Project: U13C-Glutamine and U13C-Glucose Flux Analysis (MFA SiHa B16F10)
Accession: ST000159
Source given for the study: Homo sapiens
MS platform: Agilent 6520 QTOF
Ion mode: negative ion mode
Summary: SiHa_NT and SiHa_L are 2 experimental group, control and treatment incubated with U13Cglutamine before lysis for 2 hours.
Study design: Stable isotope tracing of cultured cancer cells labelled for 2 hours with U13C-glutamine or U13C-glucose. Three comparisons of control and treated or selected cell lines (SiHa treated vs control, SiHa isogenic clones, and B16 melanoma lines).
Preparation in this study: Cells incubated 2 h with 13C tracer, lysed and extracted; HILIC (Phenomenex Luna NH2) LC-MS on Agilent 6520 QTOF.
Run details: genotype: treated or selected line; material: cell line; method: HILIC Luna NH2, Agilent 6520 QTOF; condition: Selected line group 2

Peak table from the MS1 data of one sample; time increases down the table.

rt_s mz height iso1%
1631 404.232 1.8e3 -
1631 489.293 1.6e3 -
1631 193.059 1.4e3 -
1631 417.270 1.2e3 -
1631 427.001 1.2e3 -
1632 330.990 2.0e3 -
1632 448.268 1.6e3 -
1632 313.236 1.2e3 -
1632 347.216 1.1e3 -
1632 457.291 1.1e3 -
1633 475.302 2.3e3 48
1633 192.069 1.9e3 -
1633 591.337 1.4e3 -
1633 195.906 1.2e3 -
1633 217.103 1.1e3 -
1633 735.372 1.1e3 -
1633 380.972 1.1e3 -
1634 236.177 3.6e3 -
1634 349.073 2.6e3 -
1634 304.170 1.6e3 -
1634 609.351 1.5e3 -
1634 171.140 1.2e3 -
1635 199.171 1.9e3 -
1635 208.937 1.7e3 -
1636 325.032 2.9e3 -
1636 459.307 2.4e3 -
1636 349.025 1.9e3 34
1636 380.975 1.5e3 -
1636 463.280 1.5e3 -
1636 673.367 1.4e3 -
1636 444.971 1.2e3 -
1636 195.026 1.1e3 -
1637 261.130 1.8e3 -
1637 196.995 1.6e3 -
1637 519.327 1.5e3 -
1637 235.112 1.3e3 -
1638 449.290 3.4e3 39
1638 272.885 1.7e3 -
1638 581.364 1.5e3 -
1638 462.275 1.2e3 -
1639 94.039 2.0e3 -
1639 150.938 1.4e3 -
1639 195.023 1.3e3 -
1639 418.251 1.3e3 -
1639 430.975 1.3e3 -
1639 327.031 1.3e3 -
1639 474.291 1.1e3 -
1640 494.970 1.3e3 -
1640 483.302 1.1e3 -
1640 493.313 1.1e3 -
1641 330.993 1.7e3 -
1642 447.275 3.0e3 -
1643 241.218 3.3e3 -
1643 287.096 3.2e3 -
1643 174.059 3.0e3 -
1643 473.289 2.2e3 -
1643 390.251 1.8e3 -
1643 435.278 1.4e3 -
1644 461.291 2.6e3 -
1644 517.092 2.5e3 38
1644 239.061 1.3e3 -
1644 617.357 1.2e3 -
1645 275.107 1.9e3 -
1646 434.286 1.4e3 -
1647 177.040 1.7e3 -
1647 347.104 1.5e3 -
1647 297.154 1.5e3 -
1647 983.000 1.4e3 -
1648 255.233 4.0e3 -
1648 253.021 2.7e3 -
1649 279.163 2.3e3 -
1649 195.032 1.3e3 -
1651 281.249 1.5e3 -
1651 519.323 1.2e3 -
1651 268.156 1.1e3 -
1652 475.303 1.8e3 -
1652 318.149 1.4e3 -
1652 254.907 1.4e3 -
1653 193.058 1.5e3 -
1654 235.112 1.2e3 -
1654 445.289 1.1e3 -
1655 361.190 1.7e3 -
1655 330.992 1.5e3 -
1655 430.248 1.2e3 -
1655 176.982 1.2e3 -
1656 210.920 2.2e3 -
1658 347.094 1.6e3 -
1658 116.928 1.4e3 -
1659 176.930 1.5e3 -
1659 168.964 1.3e3 -
1661 233.048 1.6e3 -
1661 247.046 1.5e3 -
1662 445.139 1.7e3 -
1663 210.924 2.2e3 -
1663 312.900 1.5e3 -
1664 545.100 2.2e3 -
1664 193.055 1.7e3 -
1664 223.030 1.3e3 -
1665 272.883 1.8e3 -
1666 134.973 1.3e3 -
